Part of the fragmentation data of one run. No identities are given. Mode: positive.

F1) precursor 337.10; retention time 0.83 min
337.14 <48>
337.11 <1000>
335.33 <78>
335.21 <155>
315.14 <129>
246.97 <107>
241.02 <129>
240.92 <133>
224.92 <103>
185.03 <125>
182.39 <181>
149.10 <188>
123.08 <166>

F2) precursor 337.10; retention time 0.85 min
337.11 <1000>
336.95 <163>
335.22 <253>
320.54 <86>
313.05 <118>
293.18 <100>
290.11 <136>
261.16 <186>
254.87 <177>
233.06 <63>
232.03 <244>
179.80 <186>
110.79 <118>
83.76 <208>

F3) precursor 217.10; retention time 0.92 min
217.11 <1000>
194.94 <234>
176.94 <363>
160.14 <411>
131.00 <363>

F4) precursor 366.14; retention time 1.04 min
366.15 <1000>
363.77 <349>
348.03 <349>
341.09 <494>
299.23 <398>
282.15 <638>
267.28 <518>
250.57 <446>
249.52 <349>
249.15 <301>
242.97 <518>
220.22 <735>
161.06 <72>
99.24 <482>

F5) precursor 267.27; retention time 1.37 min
267.16 <1000>
252.02 <55>
244.96 <509>
233.94 <418>
179.89 <55>
107.66 <245>
95.09 <273>

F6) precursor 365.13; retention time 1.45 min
365.13 <1000>
365.09 <202>
359.84 <165>
343.69 <181>
341.25 <177>
330.76 <156>
322.76 <206>
274.24 <185>
269.02 <128>
242.75 <115>
240.24 <206>
218.54 <136>
139.51 <99>
111.55 <165>

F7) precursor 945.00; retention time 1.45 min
945.01 <436>
944.96 <618>
906.99 <473>
877.18 <800>
764.66 <673>
730.24 <655>
700.94 <618>
698.60 <436>
667.88 <546>
659.95 <891>
642.11 <491>
637.37 <1000>
546.73 <946>
261.01 <618>

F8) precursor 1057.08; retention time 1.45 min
945.02 <211>
943.97 <1000>
840.62 <298>
761.32 <386>
684.81 <307>
681.56 <333>
576.95 <211>
316.16 <53>
215.43 <307>
114.11 <211>

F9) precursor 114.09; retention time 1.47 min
114.11 <388>
114.09 <1000>
112.06 <273>
109.83 <198>
97.06 <372>

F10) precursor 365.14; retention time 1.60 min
365.31 <64>
365.14 <1000>
365.07 <65>
364.76 <82>
353.22 <68>
342.08 <57>
307.19 <62>
303.45 <82>
243.11 <67>
240.33 <61>
193.14 <106>
176.14 <62>
153.72 <76>
107.97 <61>

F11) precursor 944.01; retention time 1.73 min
944.15 <293>
944.09 <186>
943.99 <1000>
943.82 <229>
929.97 <107>
862.65 <257>
829.94 <93>
824.88 <114>
771.80 <264>
624.93 <350>
612.39 <200>
575.80 <229>
565.92 <207>
361.31 <279>

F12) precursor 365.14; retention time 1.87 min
365.31 <163>
365.13 <1000>
363.25 <110>
363.17 <140>
340.17 <130>
339.23 <140>
312.70 <117>
297.11 <110>
283.02 <113>
231.26 <127>
205.37 <123>
182.03 <127>
174.90 <130>
100.64 <120>

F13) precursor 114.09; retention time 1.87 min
114.09 <1000>
103.70 <43>
97.08 <268>
76.86 <43>

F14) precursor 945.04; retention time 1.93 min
945.08 <360>
944.97 <1000>
832.76 <328>
791.85 <266>
784.06 <625>
657.19 <516>
637.39 <406>
534.82 <594>
486.73 <391>
434.84 <656>
433.79 <438>
387.95 <891>
277.13 <94>
257.98 <844>

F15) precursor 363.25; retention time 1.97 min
363.23 <509>
363.20 <754>
360.74 <368>
302.69 <351>
296.23 <333>
259.05 <702>
248.90 <1000>
222.87 <597>
191.14 <737>
189.82 <105>
164.07 <123>

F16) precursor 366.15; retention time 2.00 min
366.14 <1000>
365.79 <148>
359.85 <239>
358.02 <387>
324.03 <218>
323.22 <225>
305.16 <204>
301.14 <218>
285.07 <303>
265.78 <211>
248.02 <331>
209.03 <282>
202.57 <423>
130.94 <218>

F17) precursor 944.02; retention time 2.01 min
943.99 <1000>
943.85 <52>
905.07 <31>
891.52 <31>
769.13 <141>
719.81 <94>
641.73 <198>
588.86 <167>
431.16 <208>
252.25 <31>
195.18 <31>
191.64 <135>
113.81 <31>

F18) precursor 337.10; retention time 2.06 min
337.19 <107>
337.10 <1000>
331.20 <91>
321.24 <97>
311.38 <78>
304.83 <68>
301.92 <120>
297.07 <76>
282.57 <128>
277.20 <70>
246.95 <144>
225.10 <76>
188.92 <84>
147.61 <81>

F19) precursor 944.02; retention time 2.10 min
943.99 <1000>
932.00 <175>
807.03 <175>
801.53 <161>
777.69 <184>
685.45 <295>
676.06 <194>
658.80 <184>
650.58 <184>
611.37 <235>
555.00 <166>
368.88 <184>
335.22 <189>
324.90 <157>

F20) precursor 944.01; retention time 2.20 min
944.00 <1000>
828.00 <130>
803.80 <167>
779.33 <208>
762.02 <231>
708.04 <153>
701.51 <190>
633.19 <83>
430.92 <236>
419.85 <204>
351.20 <171>
263.83 <167>
170.66 <28>
168.56 <79>

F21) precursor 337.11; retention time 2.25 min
337.22 <31>
337.10 <1000>
335.22 <96>
335.11 <130>
334.17 <133>
319.18 <164>
290.99 <143>
231.10 <133>
223.40 <92>
187.07 <20>
120.44 <61>
99.03 <113>

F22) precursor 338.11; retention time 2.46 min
338.11 <1000>
325.96 <247>
325.78 <204>
316.18 <327>
291.96 <99>
272.11 <247>
263.98 <253>
249.63 <265>
211.07 <253>
185.19 <167>
112.45 <111>
107.05 <247>

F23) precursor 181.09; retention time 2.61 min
159.97 <492>
141.95 <1000>
139.96 <409>
128.94 <318>
123.05 <288>
118.94 <356>
113.97 <288>
99.01 <144>
98.00 <356>
97.97 <326>
92.94 <242>
86.22 <265>

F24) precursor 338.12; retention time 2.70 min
338.26 <367>
338.11 <1000>
337.92 <284>
328.35 <312>
317.48 <550>
313.22 <312>
244.34 <496>
236.92 <312>
196.73 <376>
179.01 <376>
176.14 <404>
151.36 <413>
149.96 <404>
104.06 <293>

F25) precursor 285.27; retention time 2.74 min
285.28 <1000>
267.12 <188>
264.59 <204>
228.52 <215>
227.20 <169>
169.02 <196>
167.51 <169>
153.12 <165>
149.13 <173>
145.09 <188>
131.00 <185>
113.06 <173>
105.06 <169>
97.44 <158>

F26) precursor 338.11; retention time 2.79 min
338.11 <1000>
336.19 <309>
334.44 <279>
326.25 <257>
323.21 <191>
322.93 <456>
322.40 <243>
318.22 <250>
312.89 <287>
285.19 <309>
280.98 <279>
272.90 <470>
221.82 <338>
140.49 <243>

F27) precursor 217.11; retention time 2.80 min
217.30 <135>
217.11 <1000>
215.08 <437>
201.10 <325>
200.99 <151>
200.55 <167>
200.33 <103>
176.92 <357>
150.92 <48>
113.96 <119>

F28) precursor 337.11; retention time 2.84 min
337.10 <1000>
335.23 <70>
328.56 <70>
313.15 <101>
298.01 <70>
294.11 <78>
263.03 <81>
245.00 <81>
216.03 <84>
212.29 <71>
193.44 <68>
192.82 <79>
166.65 <68>
150.55 <78>

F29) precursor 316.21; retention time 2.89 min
316.21 <1000>
314.60 <198>
294.90 <215>
273.85 <157>
255.16 <149>
241.94 <186>
229.89 <194>
229.08 <240>
149.06 <417>
144.51 <161>
123.12 <178>
111.23 <231>
105.03 <384>
102.10 <215>

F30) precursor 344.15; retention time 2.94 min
341.83 <216>
322.93 <304>
288.99 <176>
283.09 <384>
283.03 <440>
191.07 <312>
164.63 <144>
163.08 <1000>
153.99 <152>
153.56 <304>
117.98 <360>
105.03 <352>

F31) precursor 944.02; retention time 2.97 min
943.99 <1000>
922.01 <324>
913.19 <231>
878.95 <472>
847.00 <250>
762.07 <231>
740.43 <426>
590.33 <621>
526.83 <333>
502.16 <343>
418.09 <296>
408.93 <306>
372.90 <398>
149.06 <343>

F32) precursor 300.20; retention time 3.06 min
300.20 <1000>
300.00 <54>
269.24 <27>
261.19 <158>
258.44 <221>
258.24 <171>
257.25 <275>
257.12 <203>
239.25 <293>
230.14 <207>
229.04 <117>
172.89 <149>
142.54 <230>

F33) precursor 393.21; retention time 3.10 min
393.21 <1000>
391.68 <199>
377.82 <165>
350.78 <175>
340.87 <189>
327.23 <170>
323.22 <165>
242.15 <233>
232.02 <184>
221.05 <223>
218.05 <223>
183.00 <252>
172.93 <238>
167.03 <209>

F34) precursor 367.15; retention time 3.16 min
367.23 <119>
367.15 <125>
365.14 <1000>
321.00 <119>
301.14 <150>
278.75 <88>
223.94 <91>
211.06 <116>
178.85 <106>
105.67 <38>

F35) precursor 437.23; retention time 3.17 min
437.24 <1000>
435.29 <147>
414.95 <135>
404.00 <147>
389.83 <226>
357.37 <175>
353.31 <171>
353.22 <143>
328.04 <190>
307.25 <151>
240.09 <159>
239.26 <187>
238.42 <123>
191.02 <167>

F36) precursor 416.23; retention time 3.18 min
416.26 <414>
416.22 <1000>
414.26 <216>
371.91 <431>
366.90 <396>
324.99 <267>
313.19 <250>
304.97 <293>
297.92 <216>
293.85 <259>
224.85 <526>
219.92 <310>
145.06 <328>
115.04 <396>

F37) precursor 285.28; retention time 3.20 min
285.28 <1000>
285.17 <279>
283.31 <333>
267.04 <324>
265.25 <450>
265.17 <297>
228.09 <360>
225.12 <478>
218.48 <541>
215.06 <342>
152.95 <315>
144.01 <396>
131.10 <369>
97.07 <423>

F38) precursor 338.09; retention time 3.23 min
338.35 <372>
338.11 <1000>
336.27 <339>
331.13 <380>
300.72 <487>
300.09 <405>
288.03 <405>
266.13 <504>
264.44 <372>
255.86 <405>
212.42 <331>
163.60 <454>
112.81 <364>
92.64 <314>

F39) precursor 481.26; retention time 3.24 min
481.26 <1000>
481.16 <188>
426.34 <206>
396.63 <170>
392.11 <165>
372.89 <174>
369.09 <183>
319.15 <193>
305.07 <266>
225.04 <234>
222.54 <183>
206.97 <188>
161.61 <165>
129.14 <321>

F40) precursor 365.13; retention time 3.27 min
365.28 <48>
365.20 <29>
365.14 <1000>
364.90 <208>
342.17 <118>
302.19 <144>
298.89 <105>
271.90 <105>
243.13 <137>
243.10 <42>
203.10 <134>
202.98 <156>
137.96 <102>
137.74 <163>

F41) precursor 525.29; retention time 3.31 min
525.29 <1000>
505.12 <132>
481.50 <174>
453.97 <185>
442.62 <162>
430.33 <177>
414.28 <143>
381.07 <162>
361.15 <226>
321.66 <132>
301.82 <136>
175.90 <170>
162.56 <147>
131.00 <166>

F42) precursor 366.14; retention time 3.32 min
366.14 <1000>
364.24 <408>
352.31 <285>
341.24 <269>
318.57 <446>
304.89 <277>
289.42 <400>
260.81 <277>
197.63 <408>
191.10 <239>
183.56 <354>
159.08 <261>
121.39 <300>
77.50 <223>

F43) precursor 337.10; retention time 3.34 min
337.23 <118>
337.10 <1000>
328.84 <81>
327.33 <118>
318.08 <108>
307.07 <115>
252.96 <177>
244.99 <87>
223.10 <130>
194.01 <102>
151.29 <84>
120.72 <19>

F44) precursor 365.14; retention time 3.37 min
365.14 <1000>
341.22 <82>
320.37 <80>
302.33 <36>
271.02 <60>
248.86 <75>
238.68 <84>
222.95 <113>
218.15 <99>
215.34 <80>
213.04 <101>
183.24 <128>
152.82 <34>
83.08 <135>

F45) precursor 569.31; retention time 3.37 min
569.32 <1000>
560.24 <185>
504.92 <233>
454.13 <253>
405.32 <274>
401.40 <390>
358.23 <130>
356.87 <219>
351.25 <219>
335.15 <212>
298.01 <123>
290.82 <130>
241.06 <349>
200.28 <96>

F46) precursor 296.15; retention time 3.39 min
296.15 <1000>
294.14 <217>
294.10 <210>
281.25 <225>
281.18 <283>
273.13 <319>
261.96 <377>
258.25 <254>
257.25 <464>
223.12 <283>
218.22 <326>
119.95 <333>
117.59 <275>
87.23 <275>

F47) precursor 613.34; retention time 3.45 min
613.40 <298>
613.35 <1000>
613.15 <364>
611.34 <252>
581.93 <245>
575.31 <212>
552.20 <225>
429.62 <199>
428.91 <298>
411.53 <311>
302.90 <192>
149.07 <324>
138.32 <271>
118.53 <219>

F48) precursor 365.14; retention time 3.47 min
365.23 <81>
365.14 <1000>
363.18 <78>
362.69 <106>
301.14 <90>
272.01 <99>
265.21 <88>
257.23 <85>
244.10 <90>
240.65 <99>
233.09 <69>
202.39 <88>
169.09 <83>
143.43 <81>

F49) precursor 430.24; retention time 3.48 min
430.25 <1000>
428.25 <95>
428.21 <130>
427.81 <100>
408.21 <91>
386.92 <160>
310.92 <108>
285.84 <84>
274.99 <100>
250.15 <130>
216.12 <167>
197.78 <104>
159.07 <97>
95.67 <102>

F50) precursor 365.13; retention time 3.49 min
365.20 <135>
365.14 <1000>
337.17 <76>
331.97 <76>
327.45 <89>
327.16 <46>
326.80 <92>
321.66 <103>
321.12 <41>
310.49 <55>
301.16 <58>
250.66 <108>
164.38 <67>
154.61 <57>

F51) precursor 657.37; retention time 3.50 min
657.36 <1000>
647.84 <333>
640.92 <389>
636.48 <296>
582.86 <287>
562.12 <333>
538.96 <278>
512.96 <333>
507.00 <250>
501.18 <259>
451.99 <269>
365.86 <370>
354.94 <407>
328.94 <546>

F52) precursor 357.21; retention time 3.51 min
357.34 <348>
357.21 <1000>
357.15 <270>
355.28 <270>
355.13 <278>
315.02 <287>
308.86 <296>
288.92 <226>
285.18 <122>
250.15 <530>
241.07 <409>
226.16 <443>
170.07 <217>
158.97 <400>

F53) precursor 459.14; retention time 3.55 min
456.73 <196>
434.91 <151>
428.07 <118>
414.30 <151>
406.94 <118>
332.48 <166>
326.06 <133>
274.89 <133>
242.08 <288>
241.14 <476>
241.11 <136>
241.07 <1000>
239.13 <177>
98.37 <188>

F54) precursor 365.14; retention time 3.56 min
365.13 <1000>
362.69 <144>
362.42 <66>
333.35 <89>
304.24 <137>
280.89 <76>
239.59 <82>
236.71 <101>
228.99 <69>
228.49 <73>
203.02 <73>
193.99 <98>
157.45 <108>
114.29 <76>

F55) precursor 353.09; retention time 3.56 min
353.24 <62>
353.17 <281>
338.65 <41>
337.18 <370>
243.39 <62>
241.07 <1000>
227.16 <349>
225.10 <253>
210.12 <322>
185.63 <41>
163.61 <144>
144.58 <274>
106.61 <178>
103.32 <116>

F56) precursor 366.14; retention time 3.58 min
366.14 <1000>
364.19 <148>
357.30 <163>
351.09 <142>
326.44 <139>
318.19 <132>
283.05 <190>
243.11 <151>
220.07 <148>
195.70 <129>
151.15 <148>
151.01 <132>
101.95 <139>
76.53 <166>

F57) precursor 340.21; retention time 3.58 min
340.11 <280>
338.10 <1000>
337.86 <368>
337.10 <232>
332.19 <208>
326.26 <208>
323.23 <264>
322.31 <232>
315.11 <288>
305.53 <288>
221.15 <360>
202.91 <224>
163.08 <680>
105.04 <472>

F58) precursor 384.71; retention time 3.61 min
385.04 <608>
384.70 <1000>
384.35 <291>
374.24 <443>
373.21 <899>
367.87 <279>
367.25 <405>
340.21 <570>
331.22 <506>
315.20 <443>
296.31 <392>
212.98 <215>
139.78 <228>
98.49 <430>

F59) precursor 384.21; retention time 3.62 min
384.20 <1000>
382.20 <170>
381.70 <146>
373.72 <155>
373.22 <161>
355.65 <148>
323.20 <139>
295.19 <133>
290.46 <118>
285.16 <146>
221.12 <127>
207.01 <124>
177.12 <170>
107.08 <118>

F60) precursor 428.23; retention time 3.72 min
428.23 <1000>
426.29 <165>
425.21 <146>
370.43 <142>
369.89 <111>
339.91 <133>
338.10 <130>
328.91 <127>
328.81 <177>
301.91 <123>
278.79 <152>
247.95 <139>
246.99 <117>
233.18 <108>

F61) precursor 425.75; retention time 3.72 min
425.75 <607>
417.73 <661>
417.23 <697>
415.33 <518>
391.20 <607>
377.02 <1000>
366.15 <518>
331.22 <554>
304.72 <572>
283.55 <536>
276.16 <786>
269.91 <625>
239.13 <572>
206.14 <625>

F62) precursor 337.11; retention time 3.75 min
337.10 <1000>
335.22 <287>
335.13 <132>
305.00 <215>
281.46 <170>
273.97 <162>
227.76 <166>
218.85 <174>
215.01 <102>
213.09 <121>
181.54 <257>
116.62 <193>
107.13 <117>
100.99 <189>

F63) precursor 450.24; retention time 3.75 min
450.24 <1000>
450.14 <215>
448.27 <135>
447.75 <144>
440.26 <166>
439.75 <138>
410.52 <172>
405.08 <153>
405.02 <123>
403.45 <126>
370.89 <132>
267.15 <132>
207.95 <147>
188.92 <141>

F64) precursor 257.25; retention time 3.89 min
257.25 <1000>
257.09 <542>
239.19 <404>
237.14 <395>
235.02 <404>
222.07 <550>
199.12 <312>
197.00 <542>
188.18 <468>
173.05 <404>
135.02 <303>
112.99 <303>
110.25 <385>
105.12 <358>

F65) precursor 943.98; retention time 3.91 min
944.15 <315>
943.99 <1000>
943.85 <343>
851.72 <306>
724.78 <370>
619.02 <287>
523.31 <472>
516.86 <324>
470.36 <426>
443.80 <343>
436.95 <370>
403.11 <269>
352.82 <269>
216.09 <528>

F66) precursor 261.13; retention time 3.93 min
261.13 <500>
261.11 <1000>
259.11 <400>
258.70 <223>
246.22 <231>
241.09 <254>
229.02 <154>
195.86 <185>
174.00 <415>
156.99 <469>
127.02 <254>
112.99 <300>

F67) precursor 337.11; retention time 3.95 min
337.10 <1000>
335.19 <62>
314.49 <61>
303.30 <61>
296.60 <66>
285.10 <88>
272.03 <65>
263.00 <69>
223.08 <73>
206.39 <69>
199.12 <109>
136.06 <61>
133.32 <68>
132.94 <76>

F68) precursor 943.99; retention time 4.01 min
944.33 <227>
943.99 <1000>
926.80 <99>
886.05 <227>
852.32 <45>
840.68 <250>
815.11 <311>
766.90 <235>
535.21 <303>
388.87 <311>
374.87 <250>
370.86 <227>
329.23 <250>
248.81 <265>

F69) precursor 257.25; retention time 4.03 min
257.25 <1000>
254.58 <182>
239.24 <221>
238.64 <293>
224.67 <94>
223.04 <243>
219.21 <232>
215.04 <309>
214.97 <254>
159.14 <227>
142.02 <171>
103.07 <182>
98.96 <265>
95.87 <215>

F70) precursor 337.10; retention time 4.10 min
337.25 <116>
337.10 <1000>
335.17 <101>
332.04 <113>
321.32 <118>
291.10 <136>
290.07 <101>
262.94 <101>
238.49 <104>
223.10 <139>
191.43 <104>
175.73 <110>
164.99 <133>
88.75 <121>

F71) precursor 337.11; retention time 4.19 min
337.20 <182>
337.17 <130>
337.15 <145>
337.10 <1000>
337.01 <167>
321.33 <100>
314.15 <145>
304.10 <160>
295.83 <167>
276.05 <164>
181.19 <152>
162.06 <186>
143.83 <152>
128.11 <115>

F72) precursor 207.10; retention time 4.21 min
205.13 <1000>
198.62 <343>
186.84 <107>
186.62 <355>
186.00 <160>
165.97 <201>
165.09 <237>
135.68 <243>
131.37 <183>
126.95 <290>
119.10 <325>

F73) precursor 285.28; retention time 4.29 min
285.27 <1000>
285.04 <255>
267.24 <345>
264.17 <573>
247.23 <300>
247.09 <255>
243.22 <309>
241.23 <318>
226.25 <191>
201.94 <482>
189.04 <446>
185.15 <364>
149.09 <264>
103.08 <391>

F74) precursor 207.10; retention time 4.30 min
207.17 <295>
207.14 <349>
207.07 <221>
205.13 <1000>
191.12 <282>
188.03 <215>
178.12 <309>
151.10 <289>
147.19 <322>
124.86 <262>
88.00 <40>

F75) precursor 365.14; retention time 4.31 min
365.14 <1000>
340.53 <51>
324.20 <57>
297.58 <52>
297.54 <58>
288.77 <67>
282.07 <58>
279.17 <53>
263.58 <59>
231.09 <50>
212.43 <54>
163.80 <52>
147.15 <52>
80.98 <60>

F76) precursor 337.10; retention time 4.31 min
337.14 <123>
337.11 <1000>
336.93 <133>
334.24 <90>
294.98 <98>
265.47 <118>
247.03 <130>
246.07 <90>
244.99 <103>
232.97 <83>
211.60 <118>
196.98 <113>
164.98 <100>
94.61 <95>

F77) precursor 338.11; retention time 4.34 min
338.11 <1000>
336.46 <402>
336.15 <488>
324.46 <524>
316.73 <512>
313.21 <415>
312.43 <427>
293.72 <537>
292.89 <476>
248.47 <366>
214.45 <524>
173.03 <573>
170.97 <549>
133.66 <732>

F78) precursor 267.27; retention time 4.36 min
267.28 <434>
267.19 <186>
267.16 <1000>
265.13 <319>
265.10 <407>
245.09 <274>
228.97 <301>
228.44 <425>
209.95 <496>
156.07 <310>
154.10 <301>
149.13 <363>
135.01 <496>
111.12 <398>

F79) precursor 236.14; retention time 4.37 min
234.08 <1000>
219.17 <614>
218.94 <682>
198.93 <977>
165.16 <773>
164.14 <886>
154.09 <796>
93.36 <591>

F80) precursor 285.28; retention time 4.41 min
285.28 <1000>
263.01 <282>
255.07 <408>
245.00 <282>
240.26 <303>
209.11 <303>
159.14 <352>
156.93 <282>
137.09 <303>
135.12 <338>
123.12 <394>
113.96 <359>
108.09 <423>
103.08 <324>

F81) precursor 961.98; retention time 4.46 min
961.97 <202>
959.97 <1000>
959.91 <307>
958.86 <246>
903.91 <421>
865.75 <324>
840.75 <360>
722.46 <316>
718.09 <193>
677.71 <272>
654.05 <368>
366.13 <351>
178.43 <307>
139.07 <342>

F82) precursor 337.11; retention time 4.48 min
337.11 <1000>
322.31 <83>
299.15 <79>
294.88 <83>
288.29 <90>
263.01 <79>
224.66 <81>
178.46 <98>
176.16 <109>
166.12 <86>
164.01 <119>
157.12 <107>
84.21 <102>
83.31 <95>

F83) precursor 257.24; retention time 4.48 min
257.24 <1000>
257.16 <278>
257.12 <524>
243.13 <222>
237.19 <246>
221.26 <238>
214.26 <270>
163.15 <79>
131.09 <373>
131.00 <262>
116.43 <317>
102.88 <79>
98.16 <428>
96.88 <302>

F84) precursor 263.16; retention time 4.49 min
263.01 <354>
261.11 <1000>
247.24 <504>
230.72 <292>
221.11 <319>
217.47 <478>
123.01 <301>
77.66 <460>

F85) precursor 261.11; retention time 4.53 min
261.15 <127>
261.11 <1000>
243.01 <72>
236.05 <134>
159.37 <167>
143.07 <131>

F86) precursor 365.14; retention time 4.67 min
365.14 <1000>
339.25 <79>
328.63 <57>
317.56 <56>
315.86 <62>
313.90 <56>
300.42 <56>
280.97 <53>
268.40 <57>
243.11 <53>
219.02 <61>
187.44 <52>
135.45 <55>
83.70 <52>

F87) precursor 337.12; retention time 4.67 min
337.24 <87>
337.11 <1000>
335.22 <99>
308.64 <119>
277.21 <67>
267.05 <97>
244.99 <69>
197.08 <84>
114.53 <104>
82.23 <104>

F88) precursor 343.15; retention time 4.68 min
341.27 <324>
323.22 <343>
306.28 <306>
299.44 <407>
286.11 <380>
285.02 <389>
267.26 <389>
261.51 <324>
233.09 <463>
209.98 <556>
164.08 <500>
163.08 <1000>
108.99 <426>
105.03 <361>

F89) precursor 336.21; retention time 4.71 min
297.79 <583>
269.76 <583>
268.58 <875>
264.65 <792>
254.50 <125>
216.17 <375>
209.90 <792>
154.10 <854>
103.75 <687>
101.45 <1000>
99.14 <500>
76.96 <125>

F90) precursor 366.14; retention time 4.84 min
366.14 <1000>
364.62 <237>
359.25 <195>
339.99 <237>
321.11 <195>
303.94 <195>
270.36 <337>
251.12 <255>
228.78 <266>
188.97 <213>
166.61 <243>
159.46 <266>
140.08 <284>
135.00 <201>

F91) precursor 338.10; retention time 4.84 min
338.11 <1000>
335.26 <540>
322.15 <747>
311.89 <414>
299.92 <506>
253.13 <414>
243.24 <345>
225.16 <552>
221.14 <586>
221.10 <437>
191.23 <506>
158.27 <494>
113.71 <586>
79.17 <356>

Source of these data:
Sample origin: Homo sapiens
Mass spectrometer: maXis
Study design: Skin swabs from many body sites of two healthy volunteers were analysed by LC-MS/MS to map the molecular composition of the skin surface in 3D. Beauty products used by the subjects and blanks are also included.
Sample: material: skin swab
Project: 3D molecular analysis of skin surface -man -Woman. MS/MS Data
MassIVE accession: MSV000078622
